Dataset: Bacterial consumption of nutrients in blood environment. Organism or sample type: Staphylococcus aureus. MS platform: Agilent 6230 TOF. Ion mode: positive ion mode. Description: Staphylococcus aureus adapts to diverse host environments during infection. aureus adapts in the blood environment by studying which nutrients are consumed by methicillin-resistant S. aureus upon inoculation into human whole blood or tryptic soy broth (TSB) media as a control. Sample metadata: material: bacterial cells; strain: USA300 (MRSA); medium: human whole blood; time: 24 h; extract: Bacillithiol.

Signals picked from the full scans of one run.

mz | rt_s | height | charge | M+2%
163.581 | 739 | 1.1e4 | - | -
92.993 | 739 | 1.1e4 | - | -
255.097 | 739 | 1.1e4 | - | -
150.520 | 739 | 1.0e4 | - | -
444.987 | 739 | 1.0e4 | - | -
74.058 | 739 | 1.0e4 | - | -
319.151 | 739 | 9.7e3 | - | -
265.034 | 739 | 9.3e3 | - | -
62.061 | 739 | 9.0e3 | - | -
267.186 | 739 | 8.7e3 | - | -
256.100 | 739 | 8.5e3 | - | -
267.104 | 739 | 8.2e3 | - | -
151.072 | 740 | 4.1e4 | - | -
167.535 | 740 | 2.7e4 | - | -
211.082 | 740 | 2.1e4 | - | -
262.108 | 740 | 2.1e4 | - | -
126.507 | 740 | 1.9e4 | - | -
266.029 | 740 | 1.3e4 | - | -
287.080 | 740 | 1.2e4 | - | -
360.033 | 740 | 1.1e4 | - | -
195.061 | 740 | 9.9e3 | - | -
344.052 | 740 | 9.6e3 | - | -
108.551 | 740 | 8.2e3 | - | -
197.112 | 741 | 3.5e4 | - | -
256.992 | 741 | 3.2e4 | - | -
213.569 | 741 | 2.0e4 | - | -
222.075 | 741 | 1.4e4 | - | -
196.554 | 741 | 1.3e4 | - | -
319.022 | 741 | 1.1e4 | - | -
361.047 | 741 | 1.1e4 | - | -
375.087 | 741 | 1.0e4 | - | -
128.952 | 741 | 8.7e3 | - | -
374.056 | 741 | 8.2e3 | - | -
151.074 | 742 | 4.1e4 | - | -
116.054 | 742 | 3.4e4 | - | -
204.546 | 742 | 3.2e4 | - | -
300.116 | 742 | 2.6e4 | - | -
147.563 | 742 | 2.3e4 | - | -
171.046 | 742 | 1.7e4 | - | -
132.007 | 742 | 1.6e4 | - | -
69.984 | 742 | 1.3e4 | - | -
208.566 | 742 | 1.2e4 | - | -
241.209 | 742 | 1.1e4 | - | -
142.071 | 742 | 1.0e4 | - | -
269.529 | 742 | 8.9e3 | - | -
273.543 | 742 | 8.5e3 | - | -
265.182 | 743 | 4.6e4 | - | -
115.044 | 743 | 3.9e4 | - | -
217.046 | 743 | 3.8e4 | - | -
134.059 | 743 | 3.3e4 | - | -
144.066 | 743 | 2.8e4 | - | -
389.048 | 743 | 2.7e4 | - | -
114.059 | 743 | 1.6e4 | - | -
113.983 | 743 | 1.6e4 | - | -
114.015 | 743 | 1.5e4 | - | -
257.523 | 743 | 1.5e4 | - | -
207.991 | 743 | 1.4e4 | - | -
249.013 | 743 | 1.4e4 | - | -
121.557 | 743 | 1.2e4 | - | -
143.507 | 743 | 1.1e4 | - | -
93.506 | 743 | 1.1e4 | - | -
228.504 | 743 | 1.0e4 | - | -
150.518 | 743 | 1.0e4 | - | -
191.547 | 743 | 1.0e4 | - | -
125.554 | 743 | 8.4e3 | - | -
388.001 | 743 | 8.1e3 | - | -
358.988 | 743 | 8.1e3 | - | -
269.527 | 743 | 8.0e3 | - | -
227.089 | 744 | 5.5e4 | - | -
203.060 | 744 | 4.5e4 | 1 | -
221.562 | 744 | 4.4e4 | - | -
163.519 | 744 | 4.0e4 | - | -
149.074 | 744 | 3.6e4 | - | -
317.132 | 744 | 3.4e4 | - | -
175.525 | 744 | 3.0e4 | - | -
56.977 | 744 | 2.3e4 | - | -
130.005 | 744 | 2.1e4 | - | -
155.010 | 744 | 1.7e4 | - | -
288.116 | 744 | 1.7e4 | - | -
296.978 | 744 | 1.5e4 | - | -
249.099 | 744 | 1.4e4 | - | -
196.038 | 744 | 1.4e4 | - | -
249.017 | 744 | 1.3e4 | - | -
286.542 | 744 | 1.2e4 | - | -
149.577 | 744 | 1.2e4 | - | -
302.132 | 744 | 1.2e4 | - | -
190.988 | 744 | 1.1e4 | - | -
305.141 | 744 | 9.7e3 | - | -
266.181 | 744 | 9.5e3 | - | -
302.006 | 744 | 9.4e3 | - | -
162.526 | 744 | 8.6e3 | - | -
337.973 | 744 | 8.3e3 | - | -
134.497 | 745 | 2.7e4 | - | -
272.087 | 745 | 2.1e4 | - | -
372.034 | 745 | 2.1e4 | - | -
179.541 | 745 | 2.0e4 | - | -
391.072 | 745 | 1.3e4 | - | -
276.094 | 745 | 1.2e4 | - | -
208.562 | 745 | 1.1e4 | - | -
219.059 | 745 | 1.0e4 | - | -
194.988 | 745 | 1.0e4 | - | -
255.951 | 745 | 1.0e4 | - | -
266.175 | 745 | 9.9e3 | - | -
133.560 | 745 | 9.9e3 | - | -
253.021 | 745 | 9.7e3 | - | -
214.922 | 746 | 2.8e4 | - | -
159.017 | 746 | 2.2e4 | - | -
112.019 | 746 | 1.8e4 | - | -
184.989 | 746 | 1.7e4 | - | -
333.025 | 746 | 1.7e4 | - | -
278.035 | 746 | 1.5e4 | - | -
266.084 | 746 | 1.1e4 | - | -
460.968 | 746 | 9.1e3 | - | -
115.551 | 746 | 8.0e3 | - | -
109.044 | 747 | 3.4e4 | - | -
263.089 | 747 | 3.2e4 | - | -
216.089 | 747 | 1.7e4 | - | -
71.511 | 747 | 1.7e4 | - | -
196.557 | 747 | 1.4e4 | - | -
355.018 | 747 | 9.9e3 | - | -
228.508 | 747 | 8.4e3 | - | -
299.046 | 748 | 2.6e4 | - | -
163.583 | 748 | 1.3e4 | - | -
301.052 | 748 | 1.2e4 | - | -
328.289 | 748 | 1.1e4 | - | -
295.213 | 748 | 1.1e4 | - | -
219.114 | 748 | 9.3e3 | - | -
232.106 | 749 | 2.3e4 | - | -
303.029 | 749 | 1.7e4 | - | -
130.076 | 749 | 1.4e4 | - | -
113.040 | 749 | 1.3e4 | - | -
194.063 | 749 | 1.2e4 | - | -
283.037 | 749 | 7.9e3 | - | -
141.961 | 750 | 7.9e3 | - | -
365.179 | 751 | 8.1e3 | - | -
112.553 | 752 | 2.1e4 | - | -
237.012 | 752 | 1.6e4 | - | -
296.983 | 752 | 1.4e4 | - | -
355.021 | 752 | 9.8e3 | - | -
305.136 | 752 | 8.7e3 | - | -
54.992 | 752 | 8.5e3 | - | -
137.069 | 753 | 2.5e4 | - | -
83.001 | 753 | 2.0e4 | - | -
267.114 | 753 | 1.0e4 | - | -
249.097 | 754 | 1.4e4 | - | -
198.126 | 754 | 1.3e4 | - | -
113.046 | 754 | 1.1e4 | - | -
194.984 | 754 | 8.1e3 | - | -
246.121 | 755 | 1.8e4 | - | -
232.104 | 755 | 1.6e4 | - | -
299.041 | 755 | 1.4e4 | - | -
211.039 | 755 | 1.3e4 | - | -
293.047 | 755 | 9.4e3 | - | -
237.008 | 756 | 1.4e4 | - | -
241.206 | 756 | 1.4e4 | - | -
233.107 | 757 | 1.6e4 | - | -
322.187 | 757 | 1.1e4 | - | -
276.088 | 757 | 9.0e3 | - | -
246.071 | 758 | 2.4e4 | - | -
285.110 | 759 | 9.3e3 | - | -
355.030 | 759 | 7.9e3 | - | -
235.967 | 760 | 9.8e3 | - | -
161.131 | 761 | 5.2e4 | - | -
223.638 | 761 | 3.6e4 | - | -
446.264 | 761 | 8.4e3 | - | -
129.097 | 762 | 3.6e4 | - | -
224.136 | 762 | 1.3e4 | - | -
188.057 | 762 | 1.1e4 | - | -
226.978 | 762 | 8.2e3 | - | -
333.035 | 763 | 2.0e4 | - | -
157.170 | 763 | 1.7e4 | - | -
217.108 | 763 | 1.4e4 | - | -
113.106 | 764 | 3.1e4 | - | -
89.104 | 764 | 2.5e4 | - | -
310.046 | 765 | 1.3e4 | - | -
322.192 | 765 | 1.3e4 | - | -
152.950 | 765 | 8.6e3 | - | -
252.021 | 766 | 1.4e4 | - | -
223.201 | 766 | 1.0e4 | - | -
337.041 | 766 | 8.0e3 | - | -
230.648 | 767 | 9.6e3 | - | -
460.286 | 767 | 8.6e3 | - | -
205.158 | 768 | 2.0e4 | - | -
276.999 | 768 | 1.8e4 | - | -
130.085 | 768 | 1.7e4 | - | -
266.167 | 769 | 1.8e4 | - | -
208.182 | 769 | 1.2e4 | - | -
92.068 | 770 | 1.5e4 | - | -
206.166 | 770 | 1.3e4 | - | -
270.110 | 770 | 9.6e3 | - | -
165.016 | 770 | 8.3e3 | - | -
144.110 | 771 | 1.9e4 | - | -
247.184 | 771 | 1.6e4 | - | -
235.011 | 771 | 1.3e4 | - | -
189.060 | 771 | 1.3e4 | - | -
337.046 | 771 | 8.5e3 | - | -
58.066 | 772 | 2.1e4 | - | -
170.066 | 772 | 1.5e4 | - | -
293.046 | 772 | 1.4e4 | - | -
326.050 | 772 | 1.0e4 | - | -
